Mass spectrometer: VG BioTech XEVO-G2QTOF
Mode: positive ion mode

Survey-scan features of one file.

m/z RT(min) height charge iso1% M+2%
968.352 3.90 1.1e3 1 67 -
578.205 3.90 8.0e2 - - -
1259.343 3.90 6.1e2 - - -
1037.430 3.90 6.0e2 - - -
662.234 3.90 4.6e2 - - -
514.137 3.90 4.5e2 - - -
465.109 3.90 8.3e2 - - -
1258.363 3.90 7.8e2 - - -
779.262 3.90 1.1e3 - - -
465.097 3.90 7.0e2 - - -
1042.366 3.90 6.4e2 - - -
189.128 3.90 4.7e2 - - -
834.268 3.90 4.5e2 - - -
1044.395 3.91 5.9e2 1 77 -
1274.354 3.91 5.7e2 - - -
604.238 3.91 5.5e2 - - -
1002.299 3.91 5.1e2 - - -
1074.408 3.91 5.0e2 - - -
1018.336 3.91 5.8e2 - - -
606.275 3.91 9.6e2 - - -
631.195 3.91 8.4e2 - - -
1274.382 3.91 4.7e2 - - -
515.142 3.91 5.4e2 - - -
968.325 3.91 7.6e2 - - -
606.266 3.92 1.1e3 1 33 -
1126.398 3.92 8.9e2 - - -
182.081 3.92 7.3e2 - - -
1036.434 3.92 7.0e2 - - -
626.287 3.92 5.7e2 - - -
648.144 3.92 1.2e3 - - -
1258.387 3.92 6.8e2 - - -
1099.456 3.92 5.8e2 1 37 -
1181.479 3.92 8.5e2 - - -
662.246 3.92 7.5e2 - - -
1017.308 3.92 5.2e2 - - -
1099.474 3.92 4.9e2 - - -
521.251 3.92 4.5e2 - - -
1035.402 3.92 5.6e2 - - -
594.288 3.92 4.7e2 - - -
627.175 3.92 1.4e3 - - -
606.276 3.93 1.1e3 - - -
477.186 3.93 7.5e2 - - -
662.233 3.93 6.5e2 1 56 -
622.266 3.93 5.1e2 1 47 -
625.289 3.93 1.6e3 - - -
477.202 3.93 8.3e2 - - -
633.225 3.93 8.1e2 1 34 -
429.168 3.93 7.2e2 - - -
360.111 3.93 7.0e2 - - -
779.258 3.93 5.9e2 1 33 -
594.283 3.93 4.6e2 - - -
225.168 3.93 6.5e2 - - -
594.199 3.93 7.0e2 - - -
316.144 3.93 9.5e2 - - -
1181.446 3.93 8.2e2 - - -
483.196 3.93 7.7e2 - - -
951.368 3.93 7.2e2 - - -
534.262 3.93 5.5e2 - - -
511.199 3.94 5.3e2 - - -
766.315 3.94 9.8e2 - - -
622.275 3.94 6.6e2 - - -
767.309 3.94 5.5e2 - - -
1182.463 3.94 5.9e2 - - -
363.142 3.94 1.4e3 - - -
1123.375 3.94 9.0e2 - - -
652.221 3.94 6.1e2 - - -
149.133 3.94 5.5e2 - - -
589.273 3.94 4.8e2 - - -
192.147 3.94 1.5e3 - - -
370.246 3.94 7.5e2 1 26 -
223.133 3.94 7.1e2 - - -
664.277 3.94 5.7e2 - - -
130.966 3.94 4.6e2 - - -
768.325 3.95 1.3e3 1 48 17
370.243 3.95 7.6e2 1 23 -
483.203 3.95 1.1e3 - - -
594.207 3.95 7.7e2 1 51 -
521.242 3.95 6.6e2 - - -
612.175 3.95 6.3e2 - - -
163.133 3.95 1.0e3 - - -
207.064 3.95 5.1e2 - - -
571.218 3.95 9.6e2 - - -
303.047 3.95 7.7e2 - - -
534.254 3.95 7.6e2 - - -
251.140 3.95 7.5e2 - - -
137.096 3.96 1.5e3 1 13 -
253.146 3.96 5.2e2 - - -
666.224 3.96 7.7e2 1 27 34
836.265 3.96 4.6e2 - - -
583.323 3.96 8.5e2 1 27 -
173.132 3.96 7.2e2 - - -
576.272 3.97 9.1e2 1 44 -
711.292 3.97 6.5e2 1 42 -
835.279 3.97 1.5e3 1 40 -
163.132 3.97 5.5e2 - - -
253.143 3.97 6.8e2 - - -
711.280 3.97 5.9e2 - - -
158.961 3.97 9.1e2 - - -
251.166 3.97 6.9e2 - - -
627.183 3.97 6.1e2 - - -
889.287 3.97 5.3e2 - - -
634.232 3.98 9.9e2 - - -
622.275 3.98 4.8e2 - - -
544.149 3.98 6.7e2 - - -
622.267 3.98 6.1e2 - - -
629.169 3.98 5.1e2 - - -
252.088 3.98 5.5e2 - - -
434.113 3.99 8.2e2 - - -
545.166 3.99 6.0e2 - - -
835.302 3.99 5.4e2 - - -
551.257 3.99 7.9e2 1 31 -
463.152 3.99 6.3e2 - - -
330.132 3.99 6.3e2 - - -
622.263 3.99 5.8e2 - - -
534.272 3.99 6.3e2 - - -
182.081 4.00 5.8e2 - - -
836.290 4.00 5.3e2 - - -
551.265 4.00 9.4e2 - - -
343.082 4.00 7.0e2 - - -
1155.418 4.00 4.9e2 - - -
506.204 4.00 1.6e3 1 45 -
206.081 4.00 1.3e3 - - -
680.205 4.00 1.1e3 - - -
330.135 4.00 5.5e2 - - -
251.134 4.00 5.5e2 - - -
355.099 4.00 4.7e2 - - -
666.231 4.00 4.7e2 - - -
163.039 4.00 1.0e3 - - -
627.180 4.00 5.3e2 - - -
834.298 4.01 5.1e2 - - -
855.306 4.01 5.1e2 - - -
163.148 4.01 4.6e2 - - -
583.158 4.01 7.8e2 - - -
147.117 4.01 6.0e2 - - -
507.209 4.01 4.5e2 - - -
571.213 4.01 7.2e2 - - -
534.262 4.01 1.1e3 - - -
636.250 4.01 9.6e2 1 39 30
287.060 4.01 5.2e2 - - -
857.348 4.02 7.2e2 - - -
606.282 4.02 6.4e2 - - -
606.257 4.02 4.9e2 - - -
629.143 4.02 4.5e2 - - -
606.276 4.02 8.6e2 - - -
688.259 4.02 6.5e2 - - -
627.169 4.02 4.9e2 - - -
544.163 4.02 1.1e3 - - -
219.102 4.02 1.1e3 - - -
207.066 4.02 6.8e2 - - -
449.117 4.02 5.8e2 - - -
653.246 4.02 9.0e2 - - -
571.223 4.02 7.6e2 - - -
251.171 4.02 4.5e2 - - -
636.239 4.03 7.0e2 - - -
151.112 4.03 6.5e2 - - -
780.256 4.03 1.0e3 - - -
314.140 4.03 1.1e3 - - -
372.214 4.03 6.9e2 - - -
855.295 4.04 5.6e2 1 38 -
182.190 4.04 4.8e2 - - -
668.238 4.04 5.8e2 - - -
499.196 4.04 4.8e2 - - -
781.258 4.04 4.8e2 - - -
374.166 4.04 5.2e2 - - -
517.190 4.04 9.1e2 - - -
572.273 4.04 9.1e2 - - -
837.279 4.04 5.1e2 - - -
227.165 4.05 1.1e3 - - -
632.209 4.05 5.1e2 - - -
781.268 4.05 4.6e2 - - -
684.274 4.05 6.0e2 - - -
595.173 4.05 9.7e2 - - -
652.235 4.05 9.5e2 - - -
221.153 4.05 4.6e2 - - -
667.217 4.05 4.6e2 - - -
241.144 4.06 8.0e2 - - -
761.249 4.06 1.0e3 - - -
441.151 4.06 1.0e3 1 19 -
205.123 4.06 8.7e2 - - -
852.289 4.06 4.9e2 - - -
572.270 4.07 1.4e3 1 32 -
608.285 4.07 1.2e3 - - -
175.148 4.07 1.0e3 - - -
227.164 4.07 8.8e2 - - -
289.070 4.07 6.1e2 - - -
181.086 4.07 1.0e3 - - -
301.032 4.07 5.9e2 - - -
622.250 4.07 5.4e2 - - -
226.181 4.07 7.3e2 - - -
581.146 4.07 6.8e2 - - -
182.191 4.08 1.1e3 - - -
441.157 4.08 7.7e2 - - -
448.248 4.08 5.4e2 - - -
779.252 4.08 1.5e3 - - -
589.269 4.08 8.0e2 - - -
1008.462 4.08 1.5e3 1 52 -
467.107 4.08 1.2e3 - - -
301.035 4.08 7.1e2 - - -
315.139 4.08 6.7e2 - - -
1081.459 4.08 5.8e2 1 48 -
761.262 4.09 1.3e3 1 42 17
271.632 4.09 1.2e3 - - -
193.160 4.09 7.8e2 - - -
1054.397 4.09 5.2e2 - - -
285.630 4.09 1.4e3 - - -
588.264 4.09 1.5e3 - - -
609.278 4.09 9.1e2 - - -
535.272 4.09 7.5e2 - - -
372.204 4.09 6.0e2 - - -
1081.473 4.09 5.7e2 - - -
925.297 4.09 1.4e3 - - -
251.137 4.09 7.1e2 - - -
135.117 4.09 6.8e2 - - -
994.480 4.09 6.8e2 1 53 -
227.165 4.09 9.5e2 1 16 -
1009.472 4.09 8.0e2 - - -
821.283 4.09 4.6e2 - - -
925.286 4.09 9.0e2 1 43 -
1054.366 4.09 6.9e2 - - -
516.196 4.09 5.9e2 - - -
622.271 4.10 8.3e2 - - -
666.231 4.10 7.4e2 - - -
427.174 4.10 4.6e2 - - -
478.200 4.10 8.3e2 - - -
289.059 4.10 5.8e2 - - -
821.293 4.10 4.9e2 1 47 -
373.221 4.10 1.0e3 - - -
535.280 4.10 7.5e2 - - -
589.265 4.10 5.5e2 - - -
193.155 4.11 7.5e2 - - -
609.287 4.11 6.6e2 - - -
173.132 4.11 1.1e3 - - -
579.311 4.11 5.6e2 - - -
625.174 4.11 5.1e2 - - -
899.200 4.11 5.7e2 - - -
163.145 4.11 5.6e2 - - -
353.193 4.11 6.0e2 - - -
135.080 4.11 5.8e2 - - -
149.132 4.12 8.3e2 - - -
579.333 4.12 4.5e2 - - -
534.263 4.12 1.3e3 - - -
110.020 4.12 4.8e2 - - -
193.159 4.12 6.8e2 - - -
667.233 4.13 1.4e3 - - -
535.281 4.13 5.8e2 - - -
503.242 4.13 5.7e2 - - -
163.149 4.13 5.2e2 - - -
608.285 4.13 1.1e3 - - -
572.223 4.13 5.9e2 - - -
225.150 4.13 5.3e2 - - -
1198.483 4.13 4.6e2 1 80 -
899.214 4.13 6.5e2 1 32 -
285.039 4.14 6.1e2 - - -
899.226 4.14 5.0e2 - - -
193.157 4.14 4.7e2 - - -
449.048 4.14 9.0e2 - - -
777.249 4.14 6.4e2 - - -
514.148 4.14 5.0e2 - - -
373.223 4.15 4.6e2 - - -
648.221 4.15 8.0e2 - - -
951.381 4.15 6.4e2 1 53 -
449.058 4.15 5.9e2 - - -
447.094 4.15 5.5e2 - - -
372.215 4.15 5.4e2 - - -
173.129 4.15 5.6e2 - - -
207.142 4.15 5.5e2 - - -
514.155 4.15 5.2e2 - - -
448.105 4.15 5.2e2 - - -
192.145 4.16 1.1e3 - - -
665.216 4.16 7.7e2 - - -
898.201 4.16 6.1e2 - - -
175.150 4.16 5.0e2 - - -
478.198 4.16 8.1e2 - - -
646.273 4.16 6.1e2 - - -
576.263 4.19 1.3e3 - - -
508.204 4.19 8.1e2 - - -
649.214 4.19 6.7e2 - - -
668.232 4.20 1.2e3 - - -
1011.401 4.20 9.1e2 1 54 -
954.306 4.20 5.2e2 - - -
477.191 4.20 4.7e2 - - -
503.248 4.20 1.2e3 - - -
954.323 4.20 6.1e2 - - -
613.194 4.20 5.9e2 - - -
1011.383 4.20 5.2e2 - - -
503.253 4.21 1.2e3 - - -
177.055 4.21 8.7e2 - - -
265.179 4.21 4.6e2 - - -
581.208 4.21 1.0e3 1 32 18
451.115 4.22 7.8e2 - - -
496.293 4.22 5.4e2 - - -
508.200 4.22 5.4e2 1 40 -
668.248 4.22 5.0e2 - - -
834.272 4.22 5.9e2 - - -
706.236 4.22 5.9e2 - - -
207.067 4.22 4.7e2 - - -
207.160 4.23 5.3e2 - - -
158.963 4.23 7.7e2 - - -
604.263 4.23 5.1e2 - - -
545.203 4.23 4.7e2 - - -
496.285 4.23 4.6e2 - - -
634.232 4.23 7.8e2 - - -
314.137 4.23 5.5e2 - - -
631.206 4.24 7.9e2 - - -
664.208 4.24 7.2e2 - - -
301.036 4.24 6.5e2 - - -
435.166 4.24 4.6e2 - - -
707.221 4.24 7.3e2 - - -
553.104 4.24 5.9e2 - - -
632.213 4.24 4.6e2 - - -
207.138 4.25 1.4e3 - - -
579.188 4.25 5.6e2 - - -
451.120 4.25 5.4e2 - - -
631.189 4.25 4.6e2 - - -
163.039 4.25 8.3e2 - - -
455.197 4.25 6.7e2 - - -
301.033 4.25 6.1e2 - - -
852.285 4.25 8.8e2 - - -
705.234 4.25 7.4e2 - - -
632.206 4.25 5.6e2 - - -
606.279 4.25 4.6e2 - - -
652.243 4.25 8.9e2 - - -
507.217 4.25 5.8e2 - - -
664.274 4.26 4.9e2 - - -
637.253 4.26 1.2e3 - - -
618.236 4.26 7.8e2 1 20 -
337.096 4.26 5.3e2 - - -
207.065 4.26 9.7e2 - - -
852.302 4.26 5.6e2 - - -
405.135 4.26 6.9e2 - - -
137.096 4.26 5.8e2 - - -
455.189 4.26 5.3e2 - - -
664.210 4.26 8.6e2 - - -
273.089 4.27 9.7e2 - - -
634.223 4.27 4.8e2 - - -
245.092 4.27 1.5e3 1 20 -
473.206 4.27 7.3e2 - - -
621.266 4.27 4.8e2 - - -
151.112 4.27 1.2e3 - - -
545.204 4.27 7.5e2 1 32 25
405.129 4.27 7.0e2 - - -
604.254 4.27 6.1e2 - - -
606.272 4.27 5.2e2 - - -
372.205 4.27 5.2e2 - - -
337.090 4.27 5.0e2 - - -
705.232 4.27 6.2e2 - - -
706.211 4.28 8.8e2 - - -
695.297 4.28 7.6e2 1 49 -
620.241 4.28 4.7e2 - - -
629.180 4.28 5.3e2 - - -
529.220 4.28 5.1e2 - - -
254.156 4.28 9.3e2 1 24 -
618.248 4.28 5.5e2 - - -
193.160 4.28 5.4e2 - - -
287.056 4.28 4.7e2 - - -
672.265 4.28 8.7e2 - - -
506.197 4.28 5.6e2 - - -
193.158 4.28 4.5e2 - - -
664.224 4.28 4.9e2 - - -
610.169 4.29 1.1e3 - - -
604.264 4.29 5.3e2 - - -
236.144 4.29 9.7e2 - - -
551.091 4.29 7.0e2 - - -
314.134 4.29 5.5e2 - - -
673.268 4.29 4.6e2 - - -
494.196 4.29 9.3e2 - - -
225.149 4.29 8.0e2 - - -
618.239 4.29 5.5e2 - - -
636.254 4.30 1.2e3 - - -
529.205 4.30 8.5e2 - - -
858.372 4.30 5.3e2 - - -
251.140 4.30 5.5e2 - - -
628.183 4.30 1.1e3 - - -
723.285 4.30 9.9e2 - - -
841.368 4.30 7.7e2 - - -
207.066 4.30 6.4e2 - - -
841.351 4.30 1.4e3 - - -
254.154 4.30 1.1e3 - - -
494.190 4.30 9.7e2 - - -
628.172 4.30 9.9e2 1 38 -
618.227 4.30 5.1e2 - - -
503.249 4.31 4.6e2 - - -
236.141 4.31 8.7e2 - - -
175.148 4.31 4.9e2 - - -
163.037 4.31 6.7e2 - - -
842.360 4.31 6.5e2 - - -
515.232 4.31 4.7e2 - - -
664.205 4.31 6.8e2 - - -
785.193 4.31 5.2e2 - - -
858.384 4.31 6.3e2 - - -
529.204 4.32 5.8e2 - - -
219.173 4.32 5.5e2 - - -
628.186 4.32 5.6e2 - - -
401.159 4.32 1.2e3 - - -
637.158 4.32 7.4e2 - - -
205.085 4.32 6.2e2 - - -
265.110 4.32 4.8e2 - - -
842.353 4.32 6.4e2 - - -
620.211 4.32 6.3e2 - - -
834.270 4.32 5.5e2 - - -
